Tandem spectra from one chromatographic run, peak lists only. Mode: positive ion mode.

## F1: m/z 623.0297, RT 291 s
623.030 89
558.015 37
541.007 8
540.005 100
477.991 40
475.994 24
457.989 8
455.982 17
415.971 15
413.976 13
393.968 22
373.962 7
351.961 9
331.955 15

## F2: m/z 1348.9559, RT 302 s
901.643 6
900.639 20
899.635 33
452.326 4
451.323 22
450.320 78
434.315 5
433.312 28
432.309 100
415.302 17
414.298 59

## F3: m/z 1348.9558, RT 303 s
901.643 3
900.640 12
899.637 20
452.325 3
451.323 21
450.319 71
434.315 5
433.313 27
432.309 100
416.307 3
415.302 18
414.298 64

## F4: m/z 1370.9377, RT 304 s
922.622 6
921.617 7
474.309 5
473.307 27
472.302 100
471.293 5
470.287 12
450.319 7
433.309 4
432.310 10
414.300 9

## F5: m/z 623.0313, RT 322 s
623.031 82
558.017 24
541.012 11
540.007 100
477.987 41
475.984 20
457.984 7
455.990 18
415.969 15
413.980 16
393.973 23
351.960 11
331.955 15
289.942 9

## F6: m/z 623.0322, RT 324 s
623.033 100
558.015 28
541.011 12
540.008 100
477.990 43
475.990 16
457.986 8
455.985 20
415.974 13
413.977 13
393.971 24
351.963 10
331.954 13
289.943 10

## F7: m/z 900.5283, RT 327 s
587.325 6
586.361 5
586.305 7
561.296 9
441.337 5
441.267 5
440.283 5
439.262 18
438.272 6
438.201 32
437.192 100
437.095 5
435.267 9
385.345 6

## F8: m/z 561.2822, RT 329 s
561.284 21
526.292 6
442.336 5
441.321 8
384.324 3
291.159 4
148.005 7
144.937 5
142.939 100
132.103 3

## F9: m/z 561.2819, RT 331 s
561.281 23
441.338 14
291.150 13
244.040 3
164.927 4
160.950 8
142.940 100
142.891 4

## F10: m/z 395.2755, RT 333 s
395.273 100
357.202 2
354.225 1
353.228 12
351.174 1
307.189 1
293.178 1
247.092 1
237.137 2
234.011 1
231.091 1
211.148 1
184.078 1
109.105 1

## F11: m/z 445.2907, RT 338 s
445.290 100
339.267 7
265.094 5
229.152 7
202.171 8
201.151 4
193.141 5
183.117 4
161.094 5
141.086 4
137.048 52
136.064 35
125.097 6
109.101 4

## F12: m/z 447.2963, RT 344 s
414.295 24
339.263 14
321.258 8
243.205 10
229.159 9
215.182 16
201.161 11
187.146 12
175.147 11
161.135 11
158.086 12
149.137 9
137.047 100
109.099 8

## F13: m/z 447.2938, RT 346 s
447.293 5
415.265 7
414.295 11
339.262 8
321.255 9
239.182 5
229.164 6
215.182 5
211.152 5
201.162 11
161.130 5
149.132 7
138.049 5
137.047 100

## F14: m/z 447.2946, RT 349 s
447.292 6
414.300 17
339.268 16
321.260 8
252.153 6
215.179 15
213.169 6
201.164 8
189.166 4
175.150 5
161.134 9
147.117 7
138.048 5
137.047 100

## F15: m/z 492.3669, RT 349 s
456.343 34
381.313 42
255.212 27
241.197 24
215.178 31
213.170 19
203.174 15
201.167 43
200.119 20
184.075 100
161.135 18
159.121 19
149.133 22
121.103 15

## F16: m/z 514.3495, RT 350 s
514.348 100
512.334 5
512.302 5
497.319 6
496.348 20
359.161 5
325.240 5
313.257 5
198.975 5
184.075 22
146.986 8
140.060 6
139.114 5
137.044 5

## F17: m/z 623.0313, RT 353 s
623.031 99
558.015 32
541.007 10
540.005 100
477.989 41
475.998 18
455.986 17
415.973 16
413.974 15
393.968 28
351.956 10
331.953 11
291.942 8
287.948 8

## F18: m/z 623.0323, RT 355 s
623.031 100
558.016 37
541.008 15
540.007 95
477.991 45
475.991 24
457.986 7
455.988 22
415.977 16
413.973 14
393.969 27
353.955 7
351.959 9
331.953 14

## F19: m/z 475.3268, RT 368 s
473.298 4
472.303 4
409.310 3
279.236 4
169.165 3
138.052 10
137.047 100
136.066 20

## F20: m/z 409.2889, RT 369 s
409.290 100
371.153 7
367.252 16
290.217 6
253.199 6
237.159 6
227.180 7
201.161 7
199.163 10
187.143 6
166.982 8
135.115 7
111.089 7
107.087 7

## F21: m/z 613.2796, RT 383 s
547.361 7
546.347 6
488.296 5
487.271 13
465.243 6
337.197 8
336.129 19
335.126 100
335.053 8
301.133 24
184.071 5
169.075 5
146.980 6
104.109 6

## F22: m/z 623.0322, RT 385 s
623.033 100
558.020 27
541.008 16
540.007 92
477.988 28
475.993 28
455.982 17
415.973 16
413.973 14
393.970 26
351.962 10
331.953 18
274.928 7
184.078 7

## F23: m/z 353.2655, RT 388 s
353.267 34
351.249 17
310.711 6
265.290 6
264.270 35
251.204 6
233.158 6
209.130 8
184.073 100
137.089 6
133.076 8
125.001 11
111.094 6
95.092 12

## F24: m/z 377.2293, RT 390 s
377.224 58
375.250 100
373.960 5
335.187 11
294.181 7
249.108 9

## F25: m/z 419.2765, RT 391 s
419.276 100
399.330 1
366.151 1
321.134 3
293.138 7
293.093 1
253.183 1
188.899 1
184.072 2
142.066 2
121.115 1

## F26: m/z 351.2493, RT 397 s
349.214 5
269.931 6
265.269 10
264.267 52
264.224 12
208.997 5
185.076 9
184.073 100
166.060 6
125.002 18

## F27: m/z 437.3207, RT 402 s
437.321 100
396.291 7
395.270 11
377.270 5
337.243 4
237.139 5
223.137 4
219.132 4
184.076 6
177.073 3
173.004 4
140.968 3
140.062 7
113.005 6

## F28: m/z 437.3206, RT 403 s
437.319 100
435.314 5
396.273 9
395.253 14
237.143 7
95.086 3

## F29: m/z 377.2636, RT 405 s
377.268 100
337.236 5
335.214 21
334.397 4
282.831 4
172.074 4
131.087 5
123.124 4
110.105 5

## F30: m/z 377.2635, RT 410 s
377.263 100
375.258 7
336.226 5
335.216 19
301.158 4
260.955 4
237.144 13
234.159 4
151.090 5

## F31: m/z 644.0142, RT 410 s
644.012 14
642.381 6
642.141 6
470.363 21
469.364 100
469.284 8
469.244 11
378.260 7
335.128 9
333.243 12
199.021 27
181.028 6
165.093 11
134.989 6

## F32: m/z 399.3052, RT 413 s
399.303 100
396.993 5
304.943 5
201.044 6
199.067 8
184.067 6
161.012 5
135.122 5
134.998 5

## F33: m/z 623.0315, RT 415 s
623.032 84
558.011 28
541.008 10
540.004 100
477.991 39
475.995 26
457.990 10
455.983 16
415.967 13
413.970 16
393.969 21
351.960 8
331.953 16
204.976 7

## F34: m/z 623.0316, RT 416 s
623.032 92
558.015 34
541.010 10
540.008 100
477.989 43
475.993 32
455.982 22
415.971 18
413.971 20
393.970 34
353.955 8
351.958 12
331.951 22
289.948 15

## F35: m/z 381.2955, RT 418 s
381.296 100
379.279 38
339.245 7
337.231 7
337.190 10
293.192 7
237.154 17
227.136 10
199.148 9
173.138 6
163.108 6
149.130 6
145.105 8
139.083 6

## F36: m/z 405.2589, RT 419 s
405.258 100
403.251 7
364.211 3
363.218 14
311.280 3
184.083 3
121.113 4
100.969 3

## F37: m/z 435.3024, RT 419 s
435.307 100
433.293 11
394.269 7
393.233 13
379.275 6
375.262 6
335.212 25
293.176 11
291.161 17
291.123 6
237.143 9
237.116 7
221.150 6
195.096 7

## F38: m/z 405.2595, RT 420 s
405.259 100
403.239 3
365.230 3
364.200 4
363.206 14
363.008 3
184.077 3

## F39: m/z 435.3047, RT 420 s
435.305 100
433.295 6
395.275 6
393.268 28
393.223 6
351.213 7
335.212 23
293.178 7
291.152 24
258.037 6
237.150 23
205.153 6
176.077 7
158.980 8

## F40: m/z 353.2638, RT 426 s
331.216 6
306.124 5
265.266 7
264.268 60
192.144 4
184.074 100
165.115 5
152.075 4
145.105 4
135.150 5
125.030 4
125.001 15
109.109 5
97.045 5

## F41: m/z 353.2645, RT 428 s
353.265 18
331.198 5
313.215 5
272.176 5
265.264 7
264.270 33
264.198 5
185.076 9
184.075 100
175.149 5
165.072 4
145.099 5
137.036 5
125.002 22

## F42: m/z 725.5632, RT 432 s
725.553 19
723.516 8
722.479 9
667.484 22
666.482 70
544.498 14
544.431 7
543.484 41
542.490 100
374.233 8
373.232 25
175.156 7
146.984 37
135.001 7

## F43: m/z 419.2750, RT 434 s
419.274 100
378.229 11
377.225 31
377.165 5
349.211 4
336.175 3
335.172 6
321.138 8
321.115 6
221.046 4
208.112 4
146.984 6

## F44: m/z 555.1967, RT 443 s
553.256 28
449.151 6
419.188 4
301.137 6
245.087 3
167.034 4
150.027 9
149.025 100
121.034 3

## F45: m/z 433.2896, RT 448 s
433.292 100
431.285 4
392.243 6
391.239 25
391.212 14
363.283 7
345.206 3
267.156 3
142.093 3
135.123 3

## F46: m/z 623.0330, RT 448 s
623.031 100
558.016 36
541.007 7
540.006 88
477.987 43
475.990 28
455.975 17
415.977 16
413.977 15
393.964 32
331.951 14
329.964 10
289.943 8
287.942 9

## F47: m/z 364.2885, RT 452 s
364.292 100
362.282 24
322.258 25
321.249 47
271.224 24
257.216 24
177.168 21
150.132 22

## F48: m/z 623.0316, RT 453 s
623.033 82
559.017 9
558.023 39
541.016 9
540.010 100
477.986 37
476.000 20
455.986 20
415.973 15
413.972 19
393.971 22
351.965 13
331.951 21
311.954 8

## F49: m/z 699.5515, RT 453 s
544.544 6
363.285 34
361.264 6
360.256 19
359.255 61
184.074 100

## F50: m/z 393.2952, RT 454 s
393.294 100
391.289 15
351.250 9
331.238 3
327.239 4
210.112 3
209.114 6
189.171 3
184.076 3
151.019 2

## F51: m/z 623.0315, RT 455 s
623.032 99
558.017 24
541.006 13
540.007 100
477.985 34
476.000 28
455.982 21
415.962 11
413.977 17
411.986 7
393.971 28
351.959 11
331.951 13
290.931 8

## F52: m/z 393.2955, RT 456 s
393.296 100
391.282 2
361.275 1
353.263 1
352.245 1
351.248 14
335.202 1
327.219 3
264.264 1
237.141 1
210.118 2
209.117 1
184.064 1
169.099 1

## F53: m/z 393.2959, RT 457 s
393.294 100
391.291 5
391.217 2
353.260 3
352.248 2
351.243 15
327.223 5
327.159 2
189.126 3
184.074 3

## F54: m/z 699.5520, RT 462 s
362.271 21
361.268 100
319.225 3
184.074 13

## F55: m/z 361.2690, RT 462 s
361.268 100
359.242 2
341.299 3
321.218 2
320.231 2
319.221 21
319.137 2
185.078 2
167.024 2
121.083 2
113.102 2
109.098 4
97.102 2
95.089 6

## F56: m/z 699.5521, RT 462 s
362.271 24
361.268 100
184.073 20

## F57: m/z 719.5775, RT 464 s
362.271 24
361.269 100
319.228 3
184.074 44

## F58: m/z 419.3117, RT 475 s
419.312 100
417.300 4
378.272 10
377.267 14
377.202 5
361.263 4
321.124 6
238.150 5
237.147 46
221.055 5
195.097 3
158.964 3
120.089 5
107.094 6

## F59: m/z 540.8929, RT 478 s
538.453 5
498.303 5
312.296 7
312.266 6
311.292 56
285.297 6
284.295 41
283.265 58
274.280 6
257.265 17
256.266 100
200.953 50
135.118 7
135.007 11

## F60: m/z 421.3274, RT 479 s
421.330 100
419.315 19
419.243 4
381.274 2
380.285 4
379.277 25
378.240 2
377.255 2
321.137 7
237.146 9
221.055 3
216.930 2
155.017 2
125.055 2

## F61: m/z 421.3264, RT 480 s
421.325 100
419.314 5
381.295 1
380.283 5
380.236 1
379.281 21
379.213 1
361.268 2
321.147 2
237.147 3
221.056 2
174.990 1
173.014 1
146.982 2

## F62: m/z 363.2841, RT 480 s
363.285 100
321.236 14
243.000 3
149.029 4

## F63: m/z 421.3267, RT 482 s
421.328 100
419.308 5
382.298 1
380.286 4
379.281 18
363.253 1
361.262 2
321.146 4
321.100 1
237.150 4
221.059 5
199.033 2
148.965 1

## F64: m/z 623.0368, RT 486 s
623.033 100
621.415 10
558.019 36
541.017 9
540.007 89
477.995 43
475.999 17
457.974 13
455.977 19
415.979 15
413.976 17
393.962 26
352.941 12
331.949 12

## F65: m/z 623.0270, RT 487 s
558.020 36
540.001 100
539.912 12
477.983 42
475.991 40
455.978 33
416.956 12
415.973 32
413.962 19
393.966 21
353.959 14
331.941 20
289.942 16
226.952 21

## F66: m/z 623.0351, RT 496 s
623.031 83
558.025 31
557.997 26
541.002 9
540.012 100
477.994 32
475.997 24
457.993 12
455.994 18
415.973 17
393.973 28
333.951 10
309.966 11
289.944 10

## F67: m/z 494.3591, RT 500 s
494.356 100
492.358 4
491.364 6
453.292 15
452.310 77
452.214 9
433.347 4
271.910 5
188.067 17
184.889 9
143.061 5
125.005 4

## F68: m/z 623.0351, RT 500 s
623.029 95
558.005 24
541.018 13
540.009 100
477.982 48
475.994 23
455.974 16
455.920 9
415.974 13
413.976 15
393.966 28
354.946 11
331.953 13
125.999 10

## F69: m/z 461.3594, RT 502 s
419.324 24
418.324 100
298.088 8
288.021 9
263.156 9
216.998 8
210.153 8
158.971 9
151.070 8
135.010 8

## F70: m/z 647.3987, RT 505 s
647.391 100
645.477 6
644.450 6
419.313 8
382.959 5
310.931 8
253.140 13
232.914 5
226.954 5
200.957 17
191.007 5
174.953 9

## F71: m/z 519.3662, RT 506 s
517.487 5
517.425 7
517.385 10
517.350 11
317.891 7
258.966 7
226.106 13
225.111 100
200.943 11
197.075 7
178.176 5

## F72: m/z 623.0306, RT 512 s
623.027 100
558.019 38
540.004 79
477.980 26
475.990 17
455.967 13
415.969 23
413.969 22
395.965 16
393.963 30
352.943 12
331.945 35
329.959 15
216.928 16

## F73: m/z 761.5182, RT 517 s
759.557 8
758.539 9
454.282 12
352.908 6
292.159 9
291.152 26
238.154 11
237.144 100
226.951 10
226.917 5
216.919 5
200.953 5
185.079 6
184.072 35

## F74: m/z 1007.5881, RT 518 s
942.592 7
941.645 15
941.593 13
941.518 6
940.612 56
939.594 100
753.617 5
600.879 6
361.275 5
326.899 5
226.956 30
216.927 7
200.955 9
158.957 9

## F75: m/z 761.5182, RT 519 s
761.515 5
759.546 5
454.286 9
352.891 6
292.157 9
291.154 18
238.149 21
237.145 100
226.953 38
216.922 6
200.951 5
185.080 7
184.074 39
158.965 7

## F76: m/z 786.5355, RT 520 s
655.461 8
582.897 8
582.862 8
449.341 9
446.883 16
378.911 31
310.931 18
270.985 9
243.926 11
242.933 13
226.951 17
184.072 100
184.012 8
158.962 16

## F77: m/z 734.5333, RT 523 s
734.534 24
455.290 8
454.290 31
226.953 5
185.077 6
184.075 100

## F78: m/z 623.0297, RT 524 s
623.033 95
558.022 21
557.990 14
540.996 15
540.011 100
477.992 42
475.990 23
415.972 16
393.966 33
353.959 18
349.969 12
226.952 24
216.922 24
158.970 25

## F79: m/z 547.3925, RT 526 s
545.550 8
545.392 11
441.372 6
254.141 20
253.141 56
252.869 7
226.111 11
225.109 100
218.904 6
216.918 14
216.887 6
185.893 5
184.892 14
128.956 8

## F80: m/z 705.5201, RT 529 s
362.921 11
361.281 9
323.185 44
295.157 22
263.163 14
250.168 11
249.142 12
235.124 15
235.085 8
226.948 100
209.117 17
200.952 30
184.070 67
158.963 22

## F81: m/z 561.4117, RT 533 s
559.561 9
559.521 6
559.444 11
558.564 7
289.897 10
253.142 5
240.130 18
239.123 100
239.070 7
226.943 6
218.927 10
200.956 5
200.936 6
184.885 8

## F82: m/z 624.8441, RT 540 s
623.025 22
622.032 100
621.896 5
558.009 5
541.004 6
540.010 18
477.991 7
475.992 6
413.978 5
393.958 4
226.952 19
216.918 10
200.943 6
158.969 9

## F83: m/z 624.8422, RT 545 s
623.033 18
622.031 100
621.897 6
558.019 4
541.029 3
540.005 21
539.949 4
477.990 7
476.001 4
393.949 6
226.951 16
218.923 4
216.918 12
158.967 13

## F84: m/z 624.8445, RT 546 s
623.014 18
622.027 100
621.943 10
558.012 7
540.981 4
539.991 17
477.972 6
455.988 7
393.961 4
226.955 17
226.916 7
216.923 16
200.952 4
158.966 6

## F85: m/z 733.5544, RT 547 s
731.542 8
454.297 9
361.259 9
324.182 15
323.180 19
323.150 12
263.158 22
249.149 14
238.156 8
237.141 12
226.952 41
200.950 19
184.075 100
158.967 19

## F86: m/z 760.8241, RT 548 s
758.560 6
758.454 5
430.894 7
420.883 10
418.209 5
354.877 11
352.900 13
226.953 100
218.925 10
216.923 27
200.953 15
184.080 14
158.966 20
135.005 7

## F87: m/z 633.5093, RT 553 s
633.502 100
631.571 8
631.493 26
630.469 11
591.443 14
378.261 14
377.269 91
362.931 8
349.224 9
277.178 7
237.150 30
226.954 67
200.956 8
158.967 17

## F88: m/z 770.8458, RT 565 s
767.510 4
498.894 4
461.268 4
430.837 4
362.914 15
298.022 3
296.996 3
294.939 6
226.951 100
226.889 5
216.915 4
200.954 7
158.966 23
158.937 6

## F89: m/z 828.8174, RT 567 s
430.918 6
422.879 8
420.883 6
362.923 8
354.879 5
352.902 23
294.931 11
286.044 5
228.958 7
226.954 100
218.924 16
216.925 36
200.950 7
158.965 17

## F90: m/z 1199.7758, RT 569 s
1199.781 100
1197.769 10
626.843 1

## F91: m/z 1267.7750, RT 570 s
1202.818 10
1202.758 6
1201.792 30
1201.647 4
1201.510 4
1200.784 100
1200.583 4
1199.776 92
1199.503 5
1199.453 5
1197.739 6

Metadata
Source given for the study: animalia
Mass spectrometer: maXis
Preparation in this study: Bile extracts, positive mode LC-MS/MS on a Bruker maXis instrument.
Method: positive mode LC-MS/MS, maXis
Material: bile
Data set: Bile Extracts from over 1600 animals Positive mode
